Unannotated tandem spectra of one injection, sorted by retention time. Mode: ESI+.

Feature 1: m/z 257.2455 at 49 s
257.2466: 1.00
151.1514: 0.78
149.1272: 0.70
171.1318: 0.70
173.1606: 0.70
237.2169: 0.67
124.1234: 0.64
234.9664: 0.63
118.1090: 0.55
236.9475: 0.54
187.1649: 0.46
219.0513: 0.46
191.0707: 0.30
96.0963: 0.19

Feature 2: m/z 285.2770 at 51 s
285.2769: 1.00
101.0579: 0.27
118.0938: 0.26
249.2602: 0.25
233.1606: 0.23
135.1155: 0.22
248.2526: 0.22
167.1404: 0.21
187.1730: 0.20
226.1571: 0.20
164.1689: 0.20
112.0795: 0.19
283.1563: 0.19
248.9869: 0.19

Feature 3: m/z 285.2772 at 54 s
285.2778: 1.00
125.0988: 0.27
117.0924: 0.26
167.1306: 0.25
101.0559: 0.23
183.1431: 0.23
153.1278: 0.22
111.1157: 0.21
187.1594: 0.20
137.1334: 0.20
201.1908: 0.19
248.9995: 0.19
146.8994: 0.18
177.1594: 0.17

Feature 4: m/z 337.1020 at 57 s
337.1024: 1.00
185.0740: 0.34
122.0631: 0.31
335.1801: 0.29
225.1077: 0.29
244.9924: 0.20
322.3227: 0.17
131.0014: 0.15

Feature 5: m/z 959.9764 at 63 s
959.9682: 1.00
815.3889: 0.31
521.4745: 0.30
816.5026: 0.30
767.9888: 0.28
958.0095: 0.28
842.8799: 0.27
881.4133: 0.26
927.3967: 0.25
828.5359: 0.23
832.9474: 0.22
454.8770: 0.20
943.9502: 0.20
895.1576: 0.19

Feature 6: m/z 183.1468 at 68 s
141.9555: 1.00
103.9373: 0.74
98.9640: 0.59
97.9686: 0.51
109.0990: 0.51
165.0882: 0.51
112.9366: 0.46
181.0830: 0.45
126.9599: 0.42
142.9984: 0.39
159.9628: 0.38
114.9528: 0.29
112.9556: 0.14
162.9165: 0.09

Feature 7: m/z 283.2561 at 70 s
241.9458: 1.00
107.0815: 0.91
129.0948: 0.83
189.1167: 0.81
229.2172: 0.64
149.1246: 0.62
152.0677: 0.62
179.1730: 0.62
75.1064: 0.58
243.2323: 0.55
199.1603: 0.51
245.2167: 0.23

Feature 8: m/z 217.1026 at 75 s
217.1050: 1.00
109.0991: 0.41
174.9859: 0.38
188.0209: 0.38
194.9418: 0.35
189.0211: 0.34
199.1718: 0.34

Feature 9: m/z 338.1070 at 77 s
196.0158: 1.00
153.1645: 0.96
141.9815: 0.85
338.1105: 0.85
331.2129: 0.76
335.7270: 0.76
219.1101: 0.67
294.8724: 0.61
318.0101: 0.44
150.8333: 0.09

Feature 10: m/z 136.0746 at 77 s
135.0538: 1.00
134.9513: 0.46

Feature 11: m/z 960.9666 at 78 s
833.1830: 1.00
107.9669: 0.91
941.4753: 0.83
704.9692: 0.78
319.9937: 0.76
864.1031: 0.74
499.0279: 0.67
428.1646: 0.62
767.5090: 0.55
743.0051: 0.53
865.9646: 0.53
719.9665: 0.50
720.9227: 0.48
767.8675: 0.48

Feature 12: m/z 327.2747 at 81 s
285.2802: 1.00
95.0902: 0.44
171.0562: 0.40
268.2849: 0.37
286.2886: 0.37
288.2861: 0.35
218.0067: 0.33
286.0364: 0.33
325.2884: 0.33
165.1624: 0.32
267.2639: 0.32
303.2812: 0.31
312.1491: 0.31
249.2477: 0.27

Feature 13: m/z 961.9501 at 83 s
959.9714: 1.00
430.7918: 0.64
584.6569: 0.45
678.1042: 0.41
649.9994: 0.39
489.1180: 0.35
670.9398: 0.35
890.7146: 0.34
942.7274: 0.34
676.0378: 0.29
742.7173: 0.29
788.8788: 0.29
455.2166: 0.25
686.9699: 0.25

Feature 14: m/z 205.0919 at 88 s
188.0692: 1.00
186.9525: 0.89
158.0805: 0.53
115.0553: 0.48
146.0582: 0.48
132.0812: 0.46
203.0668: 0.44
156.1122: 0.43
189.0711: 0.43
130.0667: 0.41
118.0690: 0.39
205.0948: 0.39
170.0088: 0.37
170.0563: 0.35

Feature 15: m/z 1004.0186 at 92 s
943.9946: 1.00
183.1001: 0.45
797.7422: 0.41
607.6520: 0.37
746.0194: 0.32
531.1180: 0.31
790.0034: 0.28
614.7672: 0.27
795.1808: 0.25
687.0590: 0.24
538.4039: 0.22
942.5386: 0.22
662.0099: 0.21
883.3173: 0.21

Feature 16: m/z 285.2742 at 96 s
285.2781: 1.00
226.9121: 0.38
128.0635: 0.38
201.1866: 0.36
250.7299: 0.34
209.1876: 0.31
95.0883: 0.28
117.0902: 0.27
97.0998: 0.27
159.1422: 0.27
242.1504: 0.27
111.0788: 0.25
243.2263: 0.25
131.0994: 0.25

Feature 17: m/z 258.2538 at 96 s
101.0659: 1.00
132.1041: 0.80
258.2564: 0.72
175.9693: 0.69
219.9447: 0.62
215.1918: 0.49
256.1736: 0.48
237.2141: 0.46
239.1523: 0.39
111.1145: 0.33
198.1982: 0.26

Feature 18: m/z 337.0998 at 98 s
326.3733: 1.00
335.1415: 0.93
318.1237: 0.75
289.0638: 0.64
195.1363: 0.60
319.2891: 0.58
335.1985: 0.55
206.1044: 0.49
158.0154: 0.11
238.2144: 0.11

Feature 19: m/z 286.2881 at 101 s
286.2841: 1.00
103.0753: 0.72
154.1241: 0.39
244.2423: 0.37
215.2041: 0.34
260.9902: 0.34
217.0732: 0.34
158.1230: 0.32
236.2861: 0.29
233.2178: 0.28
127.1327: 0.26
225.2122: 0.26
229.2083: 0.26
146.9959: 0.26

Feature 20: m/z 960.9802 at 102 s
669.3839: 1.00
766.6821: 0.71
950.4739: 0.68
275.0623: 0.63
663.6956: 0.56
957.9809: 0.55
554.8530: 0.50
895.1575: 0.50
903.2206: 0.47
496.9758: 0.45
679.9767: 0.39
563.9044: 0.10

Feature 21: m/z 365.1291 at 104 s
365.1341: 1.00
286.2957: 0.38
114.0923: 0.33
323.2240: 0.29
301.8410: 0.28
343.1010: 0.15

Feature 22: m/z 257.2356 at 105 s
117.0881: 1.00
178.9707: 0.96
198.0385: 0.89
110.0658: 0.85
207.9056: 0.82
79.9194: 0.78
168.0396: 0.71
245.7907: 0.71
215.9194: 0.62
255.7150: 0.60
219.2103: 0.44
213.0540: 0.22
239.1216: 0.16

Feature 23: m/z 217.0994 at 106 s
174.9807: 1.00
116.9310: 0.89
202.8940: 0.67
196.8919: 0.56
184.1358: 0.21

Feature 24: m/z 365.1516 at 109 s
267.1158: 1.00
281.0862: 0.70
320.2288: 0.68
249.1346: 0.57
363.2105: 0.57
363.2371: 0.55
305.9665: 0.54

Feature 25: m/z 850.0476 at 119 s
807.9987: 1.00
850.0557: 0.46
656.4753: 0.37
578.5325: 0.35
343.1635: 0.29
512.4781: 0.26
520.4751: 0.26
603.1514: 0.26
780.4326: 0.26
607.0142: 0.24
736.8440: 0.24
809.0204: 0.22
564.2408: 0.22
693.9782: 0.22

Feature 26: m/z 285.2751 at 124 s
285.2772: 1.00
262.2427: 0.28
135.1225: 0.20
107.0857: 0.19
153.1227: 0.19
182.1641: 0.19
244.9927: 0.16
243.2264: 0.15
283.1523: 0.14
91.0506: 0.06

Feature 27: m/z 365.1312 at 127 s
365.1340: 1.00
200.8579: 0.55
195.1002: 0.45
232.9966: 0.43
272.9966: 0.42
297.1051: 0.41
197.7866: 0.40
279.2008: 0.33
244.9895: 0.28
324.2088: 0.12
300.8736: 0.08
332.6599: 0.05

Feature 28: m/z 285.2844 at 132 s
285.2813: 1.00
187.1622: 0.49
159.0881: 0.48
109.1010: 0.44
115.0361: 0.42
193.0069: 0.42
209.9454: 0.37
243.2232: 0.34
193.9925: 0.31
283.1556: 0.25
274.0104: 0.20
250.2669: 0.18
133.0850: 0.17

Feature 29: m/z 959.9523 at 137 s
959.9594: 1.00
428.9641: 0.48
306.8723: 0.38
436.8571: 0.38
220.0303: 0.36
867.7640: 0.33
957.6796: 0.30
819.4181: 0.29
792.8030: 0.28
849.9680: 0.26
844.6957: 0.22
846.7448: 0.22
289.0064: 0.17
644.9203: 0.05

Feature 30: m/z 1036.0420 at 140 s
943.9805: 1.00
802.3242: 0.46
265.2031: 0.45
115.0381: 0.39
624.0695: 0.39
720.8370: 0.39
755.6393: 0.39
442.0806: 0.38
860.8178: 0.38
945.0068: 0.36
427.0285: 0.35
851.7322: 0.35
729.8101: 0.34
992.9960: 0.33

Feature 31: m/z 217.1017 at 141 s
156.9639: 1.00
211.1989: 0.95
124.0325: 0.93
150.0278: 0.91
178.9708: 0.85
107.0507: 0.84
144.0811: 0.76
177.0058: 0.76
157.0961: 0.65
117.0558: 0.64
195.9379: 0.64
100.9839: 0.58
197.0427: 0.47

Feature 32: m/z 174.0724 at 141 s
106.9910: 1.00
156.9696: 0.88
141.0937: 0.86
160.0788: 0.86
157.1086: 0.82
97.0665: 0.78
147.1142: 0.73
135.0527: 0.65
90.9025: 0.63
155.1043: 0.57
110.0304: 0.20

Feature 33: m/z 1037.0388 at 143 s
943.9899: 1.00
944.9796: 0.37
964.4182: 0.33
945.0708: 0.32
1037.0398: 0.29
472.8594: 0.27
607.9274: 0.27
575.4351: 0.24
634.0493: 0.23
903.3116: 0.23
904.8256: 0.23
545.0566: 0.23
572.5455: 0.21
728.7416: 0.21

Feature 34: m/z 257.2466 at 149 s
257.2475: 1.00
255.2345: 0.13
239.1215: 0.12
163.1529: 0.12
255.1996: 0.11
241.0613: 0.10
103.0747: 0.10
193.9425: 0.10
239.1622: 0.10
241.1478: 0.10
141.0605: 0.08
125.1388: 0.08
149.1246: 0.06
255.1074: 0.03

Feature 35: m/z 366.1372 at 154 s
277.0233: 1.00
284.0204: 0.95
221.0737: 0.80
366.1417: 0.80
341.2344: 0.69
364.2013: 0.65
335.3079: 0.64
299.2945: 0.62
341.1756: 0.60
366.1348: 0.49
334.3136: 0.47
357.7953: 0.35
336.3500: 0.33
349.8100: 0.24

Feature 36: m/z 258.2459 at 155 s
199.1296: 1.00
167.0735: 0.95
153.0882: 0.87
225.1376: 0.84
117.0924: 0.76
230.0831: 0.76
238.1101: 0.76
165.0985: 0.71
134.9328: 0.69
219.0630: 0.67
128.0568: 0.65
221.1951: 0.65
181.0483: 0.64
233.0087: 0.60

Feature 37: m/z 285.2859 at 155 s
283.1534: 1.00
143.1080: 0.67
244.9917: 0.59
240.8760: 0.52
173.1032: 0.47
271.1614: 0.44
283.0016: 0.44
226.2290: 0.42
251.0452: 0.41
115.0617: 0.39
265.2584: 0.38
181.0161: 0.37
267.1614: 0.36
133.1011: 0.35

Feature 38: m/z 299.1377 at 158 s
257.2476: 1.00
239.2388: 0.50
258.2466: 0.32
240.2527: 0.29
297.0985: 0.28
167.1380: 0.28
120.0857: 0.27
138.1423: 0.26
281.1132: 0.26
201.0753: 0.26
213.0514: 0.23
122.0325: 0.22
191.1094: 0.22
248.2497: 0.19

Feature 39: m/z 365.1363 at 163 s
365.1377: 1.00
313.7582: 0.45
357.1556: 0.41
177.1197: 0.40
363.2736: 0.40
345.2278: 0.38
252.0869: 0.37
237.1559: 0.35
296.0631: 0.34
322.2729: 0.33
283.1322: 0.32
221.1241: 0.31
166.0512: 0.31
323.2276: 0.30

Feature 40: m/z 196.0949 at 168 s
176.9315: 1.00
120.0835: 0.96
125.0565: 0.96
139.0702: 0.94
174.9754: 0.94
138.0581: 0.89
186.0964: 0.83
179.1028: 0.81
180.9466: 0.77
182.0567: 0.75
181.0805: 0.68

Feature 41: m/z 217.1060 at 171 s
217.1045: 1.00
183.0971: 0.32
178.1809: 0.23
121.0998: 0.21
183.1433: 0.16
192.0294: 0.15
181.1126: 0.11
128.9265: 0.03

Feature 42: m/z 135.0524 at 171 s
118.0680: 1.00
94.0413: 0.77
121.0822: 0.69
123.0945: 0.12

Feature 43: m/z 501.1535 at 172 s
501.1583: 1.00
220.0186: 0.22
283.1556: 0.22
241.1294: 0.20
137.0519: 0.19
283.1188: 0.19
175.1176: 0.18
219.0572: 0.18
227.1190: 0.17
395.9820: 0.17
181.0453: 0.16
369.1024: 0.16
208.9570: 0.15
314.0121: 0.15

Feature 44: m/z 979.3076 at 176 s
501.1486: 1.00
463.2137: 0.45
767.1450: 0.43
520.1572: 0.38
140.9848: 0.37
467.1501: 0.37
939.5952: 0.35
484.9541: 0.34
467.1846: 0.33
486.1733: 0.33
502.1405: 0.32
830.1810: 0.32
372.0293: 0.28
633.1166: 0.28

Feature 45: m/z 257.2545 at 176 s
223.0876: 1.00
201.0807: 0.90
181.1152: 0.87
246.0997: 0.83
181.0509: 0.73
221.1121: 0.68
123.1143: 0.67
255.1172: 0.67
141.1054: 0.65
239.1461: 0.65
123.0878: 0.63
177.1646: 0.63
240.1567: 0.63
237.1160: 0.57

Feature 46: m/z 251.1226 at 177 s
251.1258: 1.00
193.0678: 0.11
132.8922: 0.11
90.0827: 0.10
231.0703: 0.10
211.9921: 0.10
129.0748: 0.10
182.0566: 0.10
155.0522: 0.09
223.1680: 0.09
179.0080: 0.08
229.0397: 0.08
122.8803: 0.08
153.0734: 0.08

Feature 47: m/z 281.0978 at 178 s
279.1210: 1.00
259.0775: 0.72
193.0484: 0.62
223.0524: 0.55
120.0812: 0.53
149.0154: 0.47
251.0957: 0.45
195.1002: 0.43
225.0451: 0.42
265.1345: 0.39
245.7627: 0.37
201.0074: 0.31
204.0495: 0.31
261.7465: 0.29

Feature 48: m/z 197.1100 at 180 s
155.0738: 1.00
123.0017: 0.65
181.1286: 0.61
140.0444: 0.59
176.0142: 0.54
127.1125: 0.53
195.1169: 0.51
197.1090: 0.42
105.9784: 0.40
149.0980: 0.37
161.1330: 0.37
135.1155: 0.27
179.1678: 0.12
195.1947: 0.10

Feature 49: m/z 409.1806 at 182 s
409.1773: 1.00
150.1815: 0.51
298.1009: 0.48
378.1315: 0.43
389.6744: 0.43
136.0611: 0.39
146.0372: 0.36
199.1746: 0.36
207.0342: 0.36
323.1454: 0.33
369.1292: 0.33
224.0996: 0.30
241.0860: 0.30
278.1675: 0.30

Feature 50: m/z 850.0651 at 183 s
807.9991: 1.00
283.0619: 0.55
251.1399: 0.49
791.2460: 0.44
785.5959: 0.42
257.2994: 0.40
409.2002: 0.40
694.6237: 0.39
693.9839: 0.39
638.0596: 0.36
603.1909: 0.35
738.7258: 0.35
826.8417: 0.35
449.0340: 0.34

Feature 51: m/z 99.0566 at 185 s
99.0551: 1.00
76.8761: 0.49

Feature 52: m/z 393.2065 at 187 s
393.2073: 1.00
360.2011: 0.24
251.1236: 0.20
205.0970: 0.19
278.1611: 0.17
124.0458: 0.16
300.1386: 0.16
385.1104: 0.16
346.1010: 0.16
119.0452: 0.14
323.1559: 0.13
370.1890: 0.13
150.0229: 0.13
197.0398: 0.13

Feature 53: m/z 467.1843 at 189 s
263.0844: 1.00
302.1245: 0.77
367.1393: 0.75
337.9369: 0.70
266.1180: 0.68
307.0849: 0.68
372.9470: 0.68
153.1324: 0.67
358.2169: 0.67
179.0668: 0.65
139.0349: 0.61
299.1394: 0.61
382.1203: 0.61
251.1239: 0.57

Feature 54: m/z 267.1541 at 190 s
267.1561: 1.00
265.1409: 0.71
249.1102: 0.36
250.1168: 0.28
205.0864: 0.22
265.1018: 0.22
190.0842: 0.17
246.0841: 0.16
207.0713: 0.15
159.0880: 0.14
119.0822: 0.14
116.0587: 0.13
123.0436: 0.13
123.0833: 0.13

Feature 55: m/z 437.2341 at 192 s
437.2366: 1.00
349.1587: 0.28
316.0998: 0.27
189.0483: 0.25
127.1080: 0.23
237.0423: 0.23
253.1370: 0.22
163.0537: 0.22
417.1576: 0.22
171.0458: 0.20
209.1126: 0.20
220.0568: 0.19
244.0867: 0.19
385.8605: 0.19

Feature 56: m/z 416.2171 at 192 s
206.0872: 1.00
237.9748: 0.95
157.0112: 0.93
216.1211: 0.88
156.0550: 0.83
223.0935: 0.83
371.0702: 0.80
235.0822: 0.78
267.0669: 0.77
351.1214: 0.73
167.0683: 0.72
91.0999: 0.70
159.0754: 0.70
226.7860: 0.70

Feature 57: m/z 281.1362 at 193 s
281.1354: 1.00
110.9131: 0.52
127.0766: 0.40
142.0740: 0.39
279.1747: 0.38
125.0609: 0.34
265.1351: 0.34
279.1136: 0.33
120.0811: 0.32
177.1222: 0.32
207.0931: 0.32
255.0947: 0.32
167.1352: 0.31
223.0965: 0.31

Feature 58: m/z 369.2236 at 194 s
369.2217: 1.00
367.1746: 0.96
290.0528: 0.41
239.0754: 0.38
205.0828: 0.38
312.7472: 0.37
236.0812: 0.34
309.1428: 0.33
337.3702: 0.33
367.1394: 0.33
367.2126: 0.33
315.1912: 0.32
327.0569: 0.32
97.9667: 0.31

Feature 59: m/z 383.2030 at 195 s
383.2032: 1.00
381.2239: 0.79
145.0982: 0.49
278.6954: 0.49
373.1244: 0.47
131.0402: 0.46
214.0080: 0.46
234.0885: 0.45
365.1971: 0.45
206.1244: 0.44
192.9792: 0.43
119.0887: 0.42
287.0573: 0.40
327.1001: 0.39

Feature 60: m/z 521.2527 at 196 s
521.2498: 1.00
377.0175: 0.23
434.9745: 0.23
421.1616: 0.23
519.3860: 0.23
519.1547: 0.22
240.1321: 0.20
399.1011: 0.20
137.0216: 0.20
188.9280: 0.20
283.1627: 0.20
107.0857: 0.19
221.0885: 0.19
401.7217: 0.19

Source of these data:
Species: Homo sapiens
Mass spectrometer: maXis
Material: skin swab
Extract: ethanol-water (1:1)
Method: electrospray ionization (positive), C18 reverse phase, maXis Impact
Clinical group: healthy
Project: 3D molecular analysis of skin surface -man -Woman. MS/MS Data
